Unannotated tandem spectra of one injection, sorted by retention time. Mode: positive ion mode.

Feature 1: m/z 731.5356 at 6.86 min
89.0590 5
133.0856 6
255.2318 100
256.2351 19
507.2791 3
713.5054 6
731.5352 16

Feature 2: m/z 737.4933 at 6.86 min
735.4872 100
737.4942 10

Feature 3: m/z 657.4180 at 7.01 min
133.0871 1
171.1375 1
199.0954 1
199.1335 12
199.1708 1
200.1365 2
215.1266 5
216.1321 1
227.2003 2
228.0992 1
228.2047 2
285.1298 1
312.1822 1
329.1599 2
331.1687 4
339.2484 2
403.1877 3
431.2227 1
435.2197 1
453.3191 1
463.2954 2
503.2843 13
504.2941 2
519.2736 15
520.2866 2
537.3488 2
655.4139 1
657.4189 100

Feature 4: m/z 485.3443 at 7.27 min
87.0426 4
89.0586 5
133.0829 4
145.1001 4
211.1470 5
217.1529 4
221.1347 4
227.1998 4
280.1175 9
284.8170 6
305.1500 4
305.2294 4
313.1644 4
338.7347 4
483.2234 4
483.2973 4
483.3359 4
483.3752 7
483.5060 3
485.3448 100

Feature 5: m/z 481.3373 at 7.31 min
87.0439 5
89.0583 25
131.0718 3
133.0848 25
177.1114 10
199.1292 4
283.2634 100
284.2649 15

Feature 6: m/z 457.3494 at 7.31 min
83.0836 7
89.0572 5
90.0586 6
95.0888 6
109.1007 6
124.0704 9
133.0834 24
175.0956 6
199.1670 5
211.1371 7
263.2038 5
283.1994 6
283.2603 53
289.2975 5
307.2571 17
308.2749 6
331.2171 6
336.9919 8
384.3504 7
413.3779 5
438.0804 10
439.2717 4
441.3756 4
455.2942 6
455.3303 6
457.3547 100

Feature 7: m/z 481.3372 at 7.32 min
85.0992 3
89.0585 21
133.0850 12
155.0999 3
177.1125 14
221.1391 5
283.2631 100
284.2653 26
285.2682 4

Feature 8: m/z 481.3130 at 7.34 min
89.0585 19
133.0856 20
177.1125 10
221.1400 4
239.2400 3
283.2634 100
284.2680 19
481.3074 81

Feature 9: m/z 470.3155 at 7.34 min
87.0433 4
89.0592 9
95.0852 5
133.0838 7
144.0773 4
177.1119 3
232.1312 4
239.2367 7
240.2405 5
254.1493 4
283.2631 100
284.2657 25
285.2713 5
470.3184 10

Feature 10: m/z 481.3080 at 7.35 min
87.0435 2
89.0588 10
133.0848 11
155.1000 2
177.1124 7
221.1390 3
239.2368 3
283.2629 49
284.2682 8
481.3068 100

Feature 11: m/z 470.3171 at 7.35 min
85.1020 3
89.0596 9
95.0870 3
109.1031 4
133.0840 10
237.2248 3
239.2372 9
283.2632 100
284.2658 20
285.2693 3
377.2164 3
470.3164 9

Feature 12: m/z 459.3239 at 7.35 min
87.0442 3
89.0592 22
133.0849 30
177.1121 11
221.1407 4
239.2378 4
265.1617 4
283.2630 100
284.2663 23

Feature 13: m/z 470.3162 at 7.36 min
85.1006 4
89.0592 5
133.0827 3
166.0890 3
177.1128 4
239.2364 7
283.2625 100
284.2657 18
377.2159 4
470.3185 8

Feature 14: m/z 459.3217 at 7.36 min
85.1010 4
89.0589 29
133.0850 15
177.1124 10
221.1379 4
239.2352 5
283.2625 100
284.2650 26

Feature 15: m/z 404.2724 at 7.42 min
81.0702 40
85.0986 44
95.0797 40
107.0849 32
133.0866 42
141.1701 46
152.9691 44
155.1101 51
177.1134 35
179.1811 30
231.0777 51
239.2337 28
255.2267 51
256.2328 33
265.2658 56
283.2564 67
283.2929 30
284.2711 100
344.2522 49
401.3467 60

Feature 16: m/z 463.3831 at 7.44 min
133.0800 13
139.1454 9
149.0957 15
157.0711 10
161.1353 8
163.1115 8
165.0916 100
189.0929 15
191.1038 14
200.1235 9
203.1440 8
219.1360 12
231.1364 13
255.2293 9
275.1969 8
299.0495 9
302.0987 10
314.2204 8
317.2461 9
333.0891 8
345.2784 9
396.2218 18
427.2863 16
427.3565 92
428.3572 24
429.3716 12
445.3542 19
446.3705 8

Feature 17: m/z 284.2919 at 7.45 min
85.0628 15
89.0582 11
133.0968 16
137.1313 19
152.1539 12
163.1465 14
184.8356 14
242.2425 17
265.3321 28
284.2903 100

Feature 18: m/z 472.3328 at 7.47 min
89.0601 15
107.0835 7
109.1050 9
117.0873 8
120.0388 17
124.1223 8
133.0819 7
177.1130 9
188.0718 20
227.2007 5
231.0695 10
249.2710 8
283.2617 6
303.1300 8
309.2779 63
309.8447 8
310.2887 17
322.3339 7
469.2439 18
469.3106 100
470.0178 6
470.3129 71

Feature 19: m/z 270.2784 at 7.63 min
97.0109 2
99.1155 1
142.1203 1
199.1739 1
213.1724 1
216.8677 2
235.2048 1
270.2804 100

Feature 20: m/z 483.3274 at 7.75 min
125.0344 5
137.1309 6
159.1400 8
167.1094 4
175.1309 7
204.1810 5
243.1923 5
256.1723 4
287.2321 6
306.8910 10
311.2918 7
323.2257 10
367.2626 7
421.2905 6
433.1935 5
466.1205 5
467.3583 6
479.5808 6
480.5468 5
481.2469 9
481.3490 73
483.3279 100

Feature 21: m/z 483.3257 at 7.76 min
87.0422 13
97.0959 3
131.0603 3
171.1375 4
182.1247 5
187.9712 3
199.1236 3
202.1430 5
228.1989 3
257.0621 4
271.0853 3
283.2625 3
307.9349 3
343.0025 3
351.2077 3
355.2011 4
367.2872 5
387.0209 3
407.3413 3
425.3099 3
442.8453 3
445.3073 3
454.3104 3
478.8534 3
480.5455 3
481.2177 4
481.3465 41
483.3287 100

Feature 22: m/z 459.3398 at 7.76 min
97.0629 10
136.0883 10
137.0972 7
137.1346 10
164.0812 16
165.0897 100
166.0961 13
173.0952 17
185.0490 8
202.0981 8
203.1041 14
216.1190 9
219.1452 10
285.2468 8
297.2802 31
309.1668 10
309.2807 34
310.2803 23
311.2995 10
318.2436 9
397.3421 10
413.3960 11
414.3377 17
441.3308 16
442.3371 13
445.3636 8
457.3236 9
459.3400 24

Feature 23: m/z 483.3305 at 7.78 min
89.0619 6
90.9767 7
117.0908 5
121.0977 5
125.0429 8
145.0999 5
153.1230 6
154.9482 5
180.0773 5
189.1646 6
193.1960 4
206.9185 6
268.3058 8
275.1452 4
335.2043 5
337.2335 6
343.3010 4
350.1600 5
399.1827 4
421.1666 4
433.1986 7
464.5428 6
480.5486 4
480.6593 7
481.2757 10
481.3459 100
483.3265 70

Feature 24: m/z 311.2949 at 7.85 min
165.1683 8
202.8517 7
225.0119 5
231.1489 5
233.0671 8
251.1833 5
257.1924 5
270.2410 6
272.2647 8
291.2621 6
294.2096 5
309.1194 13
309.2878 9
309.3174 5
311.2975 100

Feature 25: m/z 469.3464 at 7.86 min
87.0414 4
89.0563 5
93.0661 3
97.1004 3
112.0452 3
133.0844 3
171.1341 8
187.9406 3
191.1076 3
194.9391 2
227.1995 20
233.1516 2
242.2858 3
269.1878 4
283.2624 2
307.1791 4
311.2895 11
312.2925 2
348.1747 2
393.2716 2
403.7240 2
449.8396 3
466.3165 6
466.5337 20
467.3370 2
467.5370 5
467.8277 3
469.3501 100

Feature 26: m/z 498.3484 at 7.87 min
89.0595 30
133.0853 19
175.0990 3
177.1116 11
311.2947 100
312.2955 30
313.2996 4
495.3226 7
495.8240 6
498.3460 8

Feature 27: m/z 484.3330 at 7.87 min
89.0591 12
95.0833 6
109.1013 4
133.0851 7
144.0775 3
151.1476 3
166.0892 8
226.0404 3
229.2138 3
267.2665 9
311.2931 100
312.2962 28
377.2114 5
481.2925 3
481.3464 3

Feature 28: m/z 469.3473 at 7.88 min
80.9718 3
87.0422 5
89.0603 10
97.1033 4
102.0666 3
122.1083 5
133.0891 4
134.0917 5
141.1622 3
171.1363 4
178.1719 3
179.0816 4
255.2293 4
269.1598 4
284.1773 4
309.1887 3
311.2921 43
347.2358 4
349.3203 4
376.0757 3
399.2303 4
443.1473 4
449.3537 3
466.3207 6
466.5413 17
467.5372 12
467.8375 3
469.3485 100

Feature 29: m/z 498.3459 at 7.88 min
80.0541 6
87.0441 3
89.0593 18
133.0853 33
134.0877 4
155.0974 4
177.1120 14
221.1375 5
311.2942 100
312.2977 32
313.3019 8
495.3223 30
495.8241 22
496.3240 9
498.3449 3

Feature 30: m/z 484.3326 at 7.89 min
81.0682 4
89.0592 4
95.0844 4
133.0885 3
144.0764 4
210.1158 4
267.2654 6
311.2944 100
312.2963 17
313.3025 3

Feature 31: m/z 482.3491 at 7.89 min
87.0427 3
89.0580 9
109.1011 6
133.0845 4
144.0781 4
166.0898 5
267.2732 10
311.2949 100
312.2986 16

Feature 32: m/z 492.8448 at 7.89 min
81.0691 3
83.0844 3
89.0590 19
131.0679 4
133.0852 13
175.0968 3
177.1102 9
221.1371 6
311.2950 100
312.2991 21
313.2984 3

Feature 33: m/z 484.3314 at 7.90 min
85.0984 3
89.0578 6
95.0838 4
133.0854 6
144.0755 4
267.2695 7
311.2937 100
312.2989 25
313.3004 4

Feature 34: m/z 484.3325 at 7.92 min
83.0851 3
89.0589 9
123.1155 4
133.0850 6
166.0895 4
177.1115 4
188.1025 7
210.1172 5
267.2671 11
311.2419 4
311.2944 100
312.2973 22
313.3102 3
481.3468 3
482.3549 4

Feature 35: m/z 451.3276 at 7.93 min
87.0439 3
89.0584 22
133.0855 34
175.0960 4
177.1116 18
221.1411 7
267.2701 3
311.2959 100
312.2992 13

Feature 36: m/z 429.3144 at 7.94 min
89.0582 27
95.0840 3
97.0976 3
109.1006 6
117.0908 4
123.1186 3
133.0854 29
134.0934 3
171.1398 9
172.1422 3
177.1108 11
221.1412 7
227.2085 3
296.1800 3
311.2957 100
312.2978 14
427.3024 4
427.3666 3

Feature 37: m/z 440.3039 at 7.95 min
81.0677 14
85.0266 9
95.0835 10
109.0986 18
123.1205 25
133.0858 21
154.1657 14
170.0653 9
177.1129 8
203.1802 13
211.2416 12
221.1436 17
244.0403 10
267.2711 53
268.2714 14
296.2186 21
309.3459 13
311.2946 100
311.9280 10
312.2628 10
312.3015 59
375.9671 9
402.1686 11
408.3379 9
424.2739 9
437.3469 14
438.3290 15
438.5025 31

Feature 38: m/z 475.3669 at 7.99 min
117.0926 5
147.1144 4
163.1032 4
244.0468 4
251.0585 3
283.2697 8
284.2736 4
305.0347 4
307.1089 3
311.2401 5
311.2934 100
312.2909 11
313.2984 12
347.2773 3
357.2428 4
409.7451 3
410.7544 4
421.1508 3
430.3377 5
437.3858 3
438.3451 3

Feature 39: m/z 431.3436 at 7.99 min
89.0583 5
98.9825 5
120.0765 4
123.9557 7
133.0840 5
149.0500 4
151.0725 5
166.0840 13
227.1988 7
228.9937 4
283.2666 6
284.2641 5
311.2547 7
311.2961 100
311.6738 5
312.2958 25
313.3045 4
314.3042 4
429.2770 11

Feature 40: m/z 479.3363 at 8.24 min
87.0443 7
111.1138 7
117.0856 6
177.1138 4
194.0752 10
203.1262 4
283.2707 5
298.2801 5
325.8745 4
328.2521 4
364.1858 8
382.1256 8
449.3936 4
476.3895 6
477.3727 11
479.3348 100

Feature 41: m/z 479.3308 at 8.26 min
87.0430 21
104.0796 9
117.0905 12
123.1173 11
144.0735 10
163.0906 7
199.1412 10
200.1735 7
207.1934 10
221.1407 12
233.1751 9
256.3024 11
311.2952 7
315.1126 9
351.7031 7
419.7676 14
421.2319 9
435.3644 9
437.2336 9
463.2878 9
477.7614 7
479.3363 100

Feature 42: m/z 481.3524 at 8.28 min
87.0444 14
99.0799 4
105.0662 5
117.0910 5
173.2249 5
182.0893 5
203.1300 8
246.1967 6
302.8001 5
311.2740 7
392.3348 5
393.1768 5
410.2950 5
416.3601 6
441.7560 7
443.3796 5
478.3796 4
479.2468 6
479.3359 9
479.5414 7
481.3488 100

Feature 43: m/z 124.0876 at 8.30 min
83.0594 5
124.0862 100

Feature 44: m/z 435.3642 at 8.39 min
98.9827 100
178.9986 6
181.0791 8
182.9938 9
194.9924 5
197.9766 7
198.1076 7
199.1644 8
207.0250 8
214.9828 8
252.2579 6
263.1032 10
265.0733 5
342.7866 7
351.1946 5
404.3825 5
415.2914 7
420.2812 7
433.2625 12
433.2982 15

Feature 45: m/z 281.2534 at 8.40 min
83.0839 100
85.1007 53
97.1007 41
99.1182 50
102.0886 38
107.0867 55
109.1006 50
112.1119 48
123.1159 53
135.1193 45
142.0984 83
167.1466 28
167.8532 45
179.1481 43
215.8705 43
219.2088 48
241.8773 41
252.2714 34
263.2296 38

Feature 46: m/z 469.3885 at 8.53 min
85.0318 4
87.0844 6
97.1004 5
109.0983 4
125.1296 3
178.0892 5
228.2027 3
255.2034 4
270.3111 3
295.3011 3
340.3259 3
347.1687 3
367.7018 4
423.4102 4
430.3840 5
449.3381 4
453.3193 4
460.9333 3
466.3387 3
466.3792 4
466.5367 30
467.0062 4
467.3299 32
467.4812 3
467.5382 26
469.3866 100

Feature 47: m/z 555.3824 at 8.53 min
95.0829 7
117.0841 6
134.0688 6
154.0592 7
171.1423 7
177.0887 6
190.9023 7
219.1661 6
227.2040 16
269.1876 9
270.3221 8
282.2810 9
287.1225 7
297.2914 8
313.2930 9
358.3058 6
373.1137 7
435.4209 10
461.3947 9
488.3661 6
489.3832 6
514.6839 8
516.4480 8
552.5138 6
553.3973 9
553.5571 11
553.8322 10
555.3854 100

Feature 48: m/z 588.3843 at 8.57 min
87.0413 26
89.0630 8
101.0932 8
115.1111 38
117.0898 73
123.1144 8
157.1256 10
173.1558 20
175.1328 22
176.1335 11
199.1741 12
217.1540 8
227.1991 80
228.2083 18
233.1725 18
247.1707 9
296.2016 9
338.3384 8
352.2552 11
486.8152 9
558.0262 11
584.4720 9
585.3911 10
585.4374 13
585.8858 14
586.0509 11
586.4262 16
588.3830 100

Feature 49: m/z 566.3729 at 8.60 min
117.0536 15
117.0917 12
133.0891 5
135.1114 5
165.9945 7
175.1403 11
182.0336 5
199.1728 15
227.2010 91
228.2030 13
255.2269 14
281.2915 9
282.2791 17
293.2221 7
295.2425 6
301.1999 5
301.7001 5
309.2841 11
310.3074 16
311.3021 14
318.2511 5
327.3400 8
459.2831 6
470.4361 8
545.4669 5
563.3864 10
563.8715 6
566.3765 100

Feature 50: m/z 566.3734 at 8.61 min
95.0873 6
99.1183 4
117.0904 17
157.1212 6
175.1341 8
199.1612 7
227.1981 47
228.2003 13
233.1728 7
257.1709 5
279.8999 5
282.2758 31
283.2864 9
309.3256 8
310.3050 8
311.3200 5
312.3159 11
327.2937 4
471.2921 5
485.1844 4
496.4980 5
523.1299 7
523.5629 5
545.4924 11
563.3740 6
563.9036 11
564.3939 11
566.3718 100

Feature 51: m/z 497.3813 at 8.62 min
95.0825 3
98.9835 10
121.0149 3
145.1046 4
160.0778 3
216.1025 2
252.1328 2
255.0955 2
255.1702 2
279.7040 3
313.3100 2
335.2895 2
376.7833 3
414.3346 2
434.3490 3
476.8562 3
477.8103 2
492.4643 3
494.5590 18
495.4148 2
495.5731 17
497.3800 100

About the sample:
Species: Homo sapiens
Acquired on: maXis impact HD
Extract: 90% ethanol-water
Method: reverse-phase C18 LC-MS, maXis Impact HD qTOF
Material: stool (fecal swab)
Study: American Gut Phase 1 - Metabolomics
Accession: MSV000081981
